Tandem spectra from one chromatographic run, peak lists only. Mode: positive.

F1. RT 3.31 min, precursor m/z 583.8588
133.087:100 89.059:80 177.111:53 575.343:47 581.320:34 583.866:24 525.290:21 101.061:19 580.290:18 582.312:18

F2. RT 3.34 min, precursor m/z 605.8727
133.085:100 89.060:62 177.113:48 569.311:16 481.262:14 597.856:13 181.049:13 603.323:12 280.170:12 537.286:11

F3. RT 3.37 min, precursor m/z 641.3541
641.355:100 630.868:13 630.360:13 151.039:12 639.376:10 638.344:10 638.870:9 133.085:5 89.060:5 184.072:4

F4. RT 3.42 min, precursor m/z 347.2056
347.205:100 215.128:63 197.118:55 259.147:47 345.173:16 303.179:14 329.177:14 173.122:12 99.043:12 125.098:11

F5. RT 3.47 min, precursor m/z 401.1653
399.199:100 383.151:30 167.068:29 311.050:22 217.085:19 315.088:12 330.109:10 133.086:10 331.117:10 245.136:9

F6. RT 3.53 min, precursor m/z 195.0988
195.101:100 163.040:94 164.044:16 135.055:9 177.132:8 171.068:8 119.087:7 172.975:7 162.057:6 165.044:6

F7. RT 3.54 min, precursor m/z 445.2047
445.204:100 443.227:29 133.087:3 89.059:3 177.111:3 387.196:3 275.111:2 427.236:2 166.089:2 124.080:2

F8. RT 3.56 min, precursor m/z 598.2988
184.073:100 598.298:84 595.320:9 595.359:6 185.077:6 133.086:5 87.042:4 124.997:4 596.314:3 89.060:3

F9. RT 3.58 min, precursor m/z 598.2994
184.073:100 598.301:55 133.087:12 595.356:8 187.134:7 595.328:7 596.331:6 177.115:6 124.999:6 185.079:5

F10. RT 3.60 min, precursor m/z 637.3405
637.341:100 635.361:3 635.337:3 635.297:2 633.856:2 133.088:2 213.068:1 391.211:1 233.074:1 184.071:1

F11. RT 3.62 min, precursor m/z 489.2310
489.230:100 487.251:93 133.086:9 319.134:8 431.228:6 177.113:5 155.097:5 89.061:4 166.090:4 181.048:3

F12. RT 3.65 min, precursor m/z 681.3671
681.366:100 351.214:7 679.377:2 679.343:2 678.353:2 678.413:2 352.225:2 215.123:2 493.263:2 678.389:2

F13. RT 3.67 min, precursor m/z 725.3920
725.392:100 537.271:1 723.359:1 722.454:1 723.403:1 705.419:1 215.126:1 365.195:1

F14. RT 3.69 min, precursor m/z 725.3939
725.392:100 215.122:2 722.451:1 721.389:1 723.332:1 722.415:1 722.354:1 445.194:1 538.294:1 537.289:1

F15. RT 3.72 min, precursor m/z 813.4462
813.445:100 809.490:3 215.129:2 625.334:1 810.487:1 216.131:1 792.471:1 811.438:1 259.155:1 177.112:1

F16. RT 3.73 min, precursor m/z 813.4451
813.445:100 809.496:3 810.496:3 215.127:2 792.463:1 625.346:1 89.059:1 216.132:1 133.085:1 811.432:1

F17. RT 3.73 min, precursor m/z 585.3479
215.127:100 184.073:48 567.341:33 582.298:31 583.305:24 216.131:21 89.059:13 133.087:12 259.155:11 568.344:10

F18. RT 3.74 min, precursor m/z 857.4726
857.471:100 853.525:2 854.524:2 669.370:2 215.129:2 133.086:1 259.154:1 853.463:1 216.133:1 855.457:1

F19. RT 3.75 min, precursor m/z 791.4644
215.128:100 791.461:52 133.085:21 773.457:20 259.154:15 177.111:14 303.183:11 774.455:11 89.061:10 216.133:8

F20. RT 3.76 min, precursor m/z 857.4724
857.471:100 853.521:5 854.524:2 215.129:2 836.492:1 669.361:1 133.086:1 855.460:1 855.516:1 216.129:1

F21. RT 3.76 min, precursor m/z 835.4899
215.128:100 835.493:45 133.086:32 259.150:21 89.060:20 303.180:14 216.130:13 818.487:13 817.474:10 347.205:8

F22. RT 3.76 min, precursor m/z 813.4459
813.446:100 809.491:4 810.500:2 811.437:2 215.127:2 216.129:1 133.087:1 347.206:1 810.332:1 367.217:1

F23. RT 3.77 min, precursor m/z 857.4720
857.472:100 853.517:4 854.525:3 215.127:2 855.523:1 669.363:1 837.491:1 89.060:1 836.495:1 133.085:1

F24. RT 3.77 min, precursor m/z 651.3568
651.357:100 184.072:5 649.350:4 215.124:2 133.087:2 648.365:1 648.411:1 163.111:1 437.217:1 640.334:1

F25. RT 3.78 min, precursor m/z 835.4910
215.127:100 835.491:71 89.060:37 133.085:33 259.156:21 817.477:17 303.181:16 216.133:13 391.235:12 189.110:10

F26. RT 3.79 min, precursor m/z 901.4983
901.499:100 897.544:6 898.546:3 215.128:2 899.547:1 216.134:1 133.084:1 880.516:1 899.480:1 259.151:1

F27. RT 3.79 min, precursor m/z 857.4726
857.471:100 215.129:3 853.527:2 669.369:2 216.127:1 854.527:1 853.428:1 133.086:1 855.445:1 855.505:1

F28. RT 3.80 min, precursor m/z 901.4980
901.497:100 897.546:5 898.546:3 215.127:2 880.515:1 216.130:1 713.389:1 133.085:1 899.533:1 89.061:1

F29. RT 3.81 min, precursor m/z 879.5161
215.130:100 879.519:66 133.087:36 259.154:28 216.133:19 89.060:18 303.180:14 347.206:12 861.511:9 391.239:9

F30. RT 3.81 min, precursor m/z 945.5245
945.524:100 941.571:9 942.574:3 215.127:3 133.086:1 216.131:1 259.156:1 924.549:1 943.528:1 943.579:1
